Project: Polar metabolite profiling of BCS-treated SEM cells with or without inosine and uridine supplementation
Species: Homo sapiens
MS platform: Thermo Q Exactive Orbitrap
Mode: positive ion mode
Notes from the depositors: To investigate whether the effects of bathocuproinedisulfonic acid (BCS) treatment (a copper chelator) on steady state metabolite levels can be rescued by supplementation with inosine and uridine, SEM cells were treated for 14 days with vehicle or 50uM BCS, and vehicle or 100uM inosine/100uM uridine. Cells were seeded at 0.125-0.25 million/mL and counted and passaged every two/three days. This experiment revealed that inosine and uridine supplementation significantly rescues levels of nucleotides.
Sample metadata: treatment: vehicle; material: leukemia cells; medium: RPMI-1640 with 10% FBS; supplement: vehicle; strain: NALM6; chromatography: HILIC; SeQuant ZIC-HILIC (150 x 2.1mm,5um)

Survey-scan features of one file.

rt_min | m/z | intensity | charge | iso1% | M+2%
9.16 | 460.110 | 1.1e5 | - | - | -
9.16 | 181.090 | 9.8e4 | - | - | -
9.18 | 260.053 | 7.2e5 | - | - | -
9.18 | 324.058 | 5.0e5 | - | - | -
9.18 | 126.055 | 4.4e5 | - | - | -
9.18 | 457.303 | 3.5e5 | - | - | -
9.18 | 722.508 | 1.6e5 | - | - | -
9.18 | 392.118 | 1.5e5 | - | - | -
9.18 | 410.129 | 1.5e5 | - | - | -
9.18 | 112.050 | 1.4e5 | - | - | -
9.18 | 167.068 | 1.2e5 | - | - | -
9.18 | 196.060 | 1.1e5 | - | - | -
9.18 | 80.973 | 9.5e4 | - | - | -
9.18 | 384.295 | 9.2e4 | - | - | -
9.19 | 184.006 | 6.8e5 | - | - | -
9.19 | 320.060 | 4.3e5 | - | - | -
9.19 | 227.183 | 2.8e5 | - | - | -
9.19 | 287.087 | 2.0e5 | - | - | -
9.19 | 148.066 | 1.8e5 | - | - | -
9.19 | 159.029 | 1.6e5 | - | - | -
9.19 | 292.102 | 1.5e5 | - | - | -
9.21 | 184.142 | 3.4e5 | - | - | -
9.21 | 308.097 | 2.6e5 | - | - | -
9.21 | 277.055 | 2.5e5 | - | - | -
9.21 | 221.066 | 1.7e5 | - | - | -
9.21 | 190.107 | 1.6e5 | - | - | -
9.21 | 290.268 | 1.4e5 | - | - | -
9.21 | 123.092 | 1.3e5 | - | - | -
9.21 | 125.071 | 1.0e5 | - | - | -
9.23 | 734.567 | 2.0e5 | - | - | -
9.23 | 274.092 | 2.0e5 | - | - | -
9.23 | 364.056 | 1.9e5 | - | - | -
9.23 | 703.573 | 1.7e5 | - | - | -
9.23 | 127.039 | 1.6e5 | - | - | -
9.23 | 422.109 | 1.4e5 | - | - | -
9.23 | 720.588 | 1.3e5 | - | - | -
9.23 | 438.095 | 1.2e5 | - | - | -
9.23 | 488.124 | 1.1e5 | - | - | -
9.25 | 255.064 | 8.6e5 | - | - | -
9.25 | 664.460 | 2.7e5 | - | - | -
9.25 | 526.431 | 1.7e5 | - | - | -
9.25 | 426.124 | 1.6e5 | - | - | -
9.25 | 182.081 | 1.4e5 | - | - | -
9.25 | 378.102 | 1.3e5 | - | - | -
9.25 | 71.939 | 1.3e5 | - | - | -
9.25 | 148.108 | 1.2e5 | - | - | -
9.27 | 296.131 | 7.3e5 | 1 | 24 | -
9.27 | 412.089 | 4.1e5 | - | - | -
9.27 | 348.070 | 3.9e5 | - | - | -
9.27 | 266.087 | 3.1e5 | - | - | -
9.27 | 490.140 | 2.8e5 | - | - | -
9.27 | 166.079 | 2.4e5 | - | - | -
9.27 | 198.185 | 2.0e5 | - | - | -
9.27 | 276.119 | 1.9e5 | - | - | -
9.27 | 255.008 | 1.9e5 | - | - | -
9.27 | 219.057 | 1.9e5 | - | - | -
9.27 | 351.092 | 1.9e5 | - | - | -
9.27 | 350.057 | 1.7e5 | - | - | -
9.27 | 379.027 | 1.5e5 | - | - | -
9.27 | 209.154 | 1.4e5 | - | - | -
9.27 | 744.588 | 1.4e5 | - | - | -
9.27 | 200.164 | 1.2e5 | - | - | -
9.29 | 129.018 | 8.8e5 | - | - | -
9.29 | 245.065 | 5.4e5 | - | - | -
9.29 | 757.087 | 3.7e5 | - | - | -
9.29 | 424.089 | 3.0e5 | - | - | -
9.29 | 417.044 | 2.8e5 | - | - | -
9.29 | 418.118 | 2.7e5 | - | - | -
9.29 | 212.164 | 2.5e5 | - | - | -
9.29 | 347.097 | 1.8e5 | - | - | -
9.29 | 144.029 | 1.6e5 | - | - | -
9.29 | 164.128 | 1.3e5 | - | - | -
9.29 | 399.033 | 1.0e5 | - | - | -
9.29 | 396.113 | 1.0e5 | - | - | -
9.31 | 244.190 | 9.2e5 | - | - | -
9.31 | 307.065 | 8.9e5 | - | - | -
9.31 | 128.034 | 7.9e5 | - | - | -
9.31 | 215.055 | 6.2e5 | - | - | -
9.31 | 187.071 | 3.7e5 | - | - | -
9.31 | 214.180 | 2.2e5 | - | - | -
9.31 | 167.034 | 2.1e5 | - | - | -
9.31 | 353.107 | 2.0e5 | - | - | -
9.31 | 277.139 | 2.0e5 | - | - | -
9.31 | 451.119 | 1.9e5 | - | - | -
9.31 | 444.134 | 1.8e5 | - | - | -
9.31 | 380.118 | 1.7e5 | - | - | -
9.31 | 361.076 | 1.6e5 | - | - | -
9.31 | 111.008 | 1.6e5 | - | - | -
9.31 | 284.097 | 1.5e5 | - | - | -
9.31 | 277.199 | 1.2e5 | - | - | -
9.33 | 263.076 | 9.0e5 | - | - | -
9.33 | 325.076 | 8.1e5 | 1 | 13 | -
9.33 | 157.013 | 7.0e5 | - | - | -
9.33 | 208.045 | 6.9e5 | - | - | -
9.33 | 175.024 | 5.8e5 | - | - | -
9.33 | 132.029 | 5.7e5 | - | - | -
9.33 | 433.039 | 4.7e5 | - | - | -
9.33 | 211.045 | 3.8e5 | - | - | -
9.33 | 216.050 | 3.7e5 | - | - | -
9.33 | 215.066 | 3.3e5 | - | - | -
